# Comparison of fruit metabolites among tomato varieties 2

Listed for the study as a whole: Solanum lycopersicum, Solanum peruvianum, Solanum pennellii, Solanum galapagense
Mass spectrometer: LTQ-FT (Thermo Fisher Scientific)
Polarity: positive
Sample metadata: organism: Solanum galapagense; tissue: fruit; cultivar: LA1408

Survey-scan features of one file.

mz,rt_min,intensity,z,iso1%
513.208,15.52,1.4e5,-,-
595.223,15.58,1.4e5,-,-
235.180,15.77,2.8e5,1,14
660.170,15.77,1.9e5,1,27
265.155,15.79,1.3e5,1,10
905.254,15.85,2.8e5,1,39
293.149,15.90,6.6e5,1,11
193.134,15.95,1.9e5,-,-
493.155,15.95,1.0e5,-,-
293.150,15.98,1.1e5,-,-
575.254,16.03,1.8e5,1,26
517.155,16.15,1.6e5,1,21
380.032,16.24,1.1e5,-,-
205.097,16.37,6.4e5,1,14
721.245,16.37,1.1e5,1,32
246.124,16.40,4.3e5,1,12
547.192,16.40,1.2e5,-,-
889.261,16.40,1.2e5,1,35
205.097,16.43,9.0e5,1,10
246.124,16.43,4.4e5,1,12
323.160,16.43,2.1e5,-,-
977.305,16.43,2.0e5,-,-
649.297,16.43,1.8e5,1,32
773.213,16.45,2.2e6,1,33
445.207,16.48,2.6e5,-,-
773.194,16.48,2.2e5,1,31
773.230,16.48,1.1e5,1,33
235.180,16.51,2.8e5,1,14
264.147,16.51,2.4e5,2,22
376.038,16.54,3.0e5,-,-
407.159,16.57,2.8e5,1,13
265.154,16.62,2.1e6,1,1
266.158,16.62,3.0e5,-,-
697.318,16.62,1.4e5,1,37
235.181,16.65,2.4e5,-,-
433.170,16.65,2.2e5,1,17
450.197,16.65,1.3e5,-,-
293.149,16.67,3.9e5,1,13
265.155,16.70,2.6e5,-,-
378.035,16.75,3.2e5,-,-
380.032,16.75,1.0e5,-,-
681.223,16.78,1.0e5,-,-
177.669,16.81,2.4e5,2,19
177.167,16.83,1.7e6,2,14
348.232,16.83,4.4e5,2,38
177.167,16.85,1.6e6,2,15
353.327,16.85,1.0e6,1,21
430.266,16.85,1.2e5,-,-
197.680,16.85,1.1e5,-,-
177.167,16.88,1.1e6,2,22
355.343,16.90,2.4e5,-,-
178.175,16.92,4.6e5,2,19
235.180,16.94,3.2e5,-,-
411.113,16.94,1.4e5,-,-
376.038,16.97,3.5e5,-,-
376.039,17.02,3.2e5,-,-
378.035,17.02,3.2e5,1,17
307.165,17.02,1.4e5,1,16
597.181,17.08,6.5e5,1,28
556.149,17.13,2.4e5,1,21
757.220,17.19,3.9e5,1,36
457.229,17.23,2.5e5,1,16
413.202,17.26,8.7e5,1,7
825.399,17.26,8.2e5,1,37
376.038,17.26,3.2e5,-,-
430.229,17.26,2.9e5,-,-
413.197,17.26,1.1e5,-,-
842.427,17.26,1.0e5,-,-
661.256,17.29,2.8e5,1,22
343.103,17.33,2.5e5,-,-
411.114,17.33,1.5e5,-,-
202.134,17.44,8.8e5,1,11
161.107,17.44,7.0e5,1,10
761.248,17.44,1.3e5,-,-
487.207,17.47,7.3e5,1,27
327.107,17.49,1.9e5,-,-
344.134,17.49,1.4e5,-,-
732.264,17.49,1.2e5,1,28
235.181,17.52,3.2e5,-,-
202.134,17.52,2.1e5,-,-
406.164,17.55,4.5e5,-,-
235.181,17.57,2.8e5,-,-
403.160,17.57,1.3e5,-,-
651.214,17.57,1.3e5,-,-
772.450,17.69,7.6e5,1,39
614.803,17.69,6.8e5,2,66
406.165,17.69,6.1e5,1,13
1228.605,17.69,5.5e5,1,73
857.421,17.69,1.5e5,-,-
307.166,17.72,3.2e5,-,-
235.181,17.72,3.1e5,1,15
457.229,17.77,3.0e5,1,17
356.103,17.82,2.8e5,1,31
355.109,17.82,1.5e5,1,17
1063.297,17.82,1.1e5,1,46
355.102,17.85,1.0e7,1,12
709.200,17.85,1.6e5,1,28
726.226,17.87,1.3e5,1,37
372.130,17.87,1.2e5,1,19
235.181,17.93,2.9e5,-,-
470.203,17.93,1.2e5,-,-
307.177,17.95,3.0e5,1,16
235.181,17.95,2.7e5,-,-
579.156,17.95,1.6e5,1,21
353.145,18.00,3.7e5,1,14
335.134,18.00,3.5e5,1,13
376.039,18.00,3.5e5,1,15
653.208,18.09,3.3e5,1,27
716.835,18.15,1.5e5,2,80
976.515,18.15,1.4e5,1,41
631.246,18.15,1.1e5,-,-
383.192,18.22,3.8e5,-,-
812.447,18.25,2.1e5,-,-
635.303,18.25,1.1e5,-,-
1138.573,18.29,2.1e5,-,-
609.283,18.32,2.8e5,-,-
716.836,18.32,1.2e5,-,-
554.784,18.39,1.5e5,-,-
644.324,18.39,1.1e5,-,-
814.466,18.42,2.1e6,1,45
1270.626,18.42,2.1e6,1,94
635.811,18.42,1.5e6,2,69
1271.131,18.42,1.1e6,2,172
767.877,18.42,8.9e5,2,76
847.417,18.42,8.6e5,3,135
529.252,18.42,6.4e5,-,-
848.422,18.42,4.9e5,-,-
609.288,18.42,2.8e5,-,-
652.412,18.42,2.2e5,1,33
1246.624,18.49,7.8e5,1,87
235.181,18.49,3.4e5,-,-
790.462,18.52,1.6e6,1,42
623.810,18.52,1.5e6,2,61
800.860,18.52,2.1e5,2,99
628.409,18.52,2.1e5,-,-
632.324,18.52,1.9e5,-,-
355.103,18.59,4.1e5,-,-
713.231,18.63,4.9e5,1,33
378.036,18.63,3.6e5,-,-
376.039,18.63,3.4e5,-,-
235.181,18.63,3.3e5,1,15
743.243,18.63,1.6e5,-,-
420.224,18.63,1.1e5,-,-
387.202,18.66,1.9e5,1,18
716.835,18.76,2.1e5,2,64
976.514,18.76,2.0e5,1,42
810.921,18.76,1.5e5,1,13
380.033,18.76,1.0e5,-,-
235.181,18.79,3.2e5,1,16
376.039,18.79,3.2e5,-,-
609.283,18.86,3.2e5,1,31
810.420,18.86,1.9e5,1,37
695.366,19.00,9.8e6,1,36
695.352,19.00,1.3e6,1,38
348.689,19.00,2.7e5,-,-
743.190,19.02,2.5e5,1,25
743.208,19.05,3.3e6,1,35
635.811,19.08,8.9e5,2,59
814.466,19.08,7.6e5,1,45
1270.627,19.08,5.0e5,1,67
716.837,19.14,1.3e6,2,69
976.517,19.14,1.2e6,1,47
1432.682,19.14,7.0e5,1,107
1432.594,19.14,1.7e5,1,69
933.273,19.14,1.0e5,1,42
235.181,19.17,4.3e5,-,-
378.036,19.17,3.9e5,-,-
376.040,19.17,3.6e5,-,-
609.284,19.20,2.5e5,-,-
812.450,19.27,1.5e6,1,46
634.804,19.27,1.4e6,2,69
1270.120,19.27,3.7e5,-,-
609.287,19.27,2.7e5,-,-
553.776,19.27,1.3e5,-,-
1268.613,19.30,1.5e6,1,97
1279.128,19.30,9.0e5,2,91
1268.536,19.30,2.4e5,1,73
644.815,19.33,2.1e6,2,67
1288.638,19.33,1.8e6,1,100
832.478,19.33,1.4e6,1,39
853.418,19.33,5.5e5,3,149
651.320,19.36,1.8e5,-,-
142.098,19.36,1.3e5,-,-
554.784,19.40,3.5e5,-,-
814.441,19.40,3.0e5,1,36
636.298,19.40,2.1e5,-,-
609.283,19.40,2.1e5,-,-
814.467,19.43,2.6e6,1,43
636.313,19.43,2.0e6,-,-
636.814,19.43,7.2e5,-,-
539.622,19.43,1.3e5,-,-
295.103,19.43,1.2e5,-,-
1270.622,19.45,1.9e7,1,96
1271.128,19.45,8.9e6,2,203
1271.300,19.45,1.4e6,1,16
1270.970,19.45,1.3e6,1,33
1273.640,19.45,1.1e6,1,22
1270.883,19.45,9.9e5,2,91
1272.524,19.45,2.2e5,-,-
569.790,19.45,1.9e5,-,-
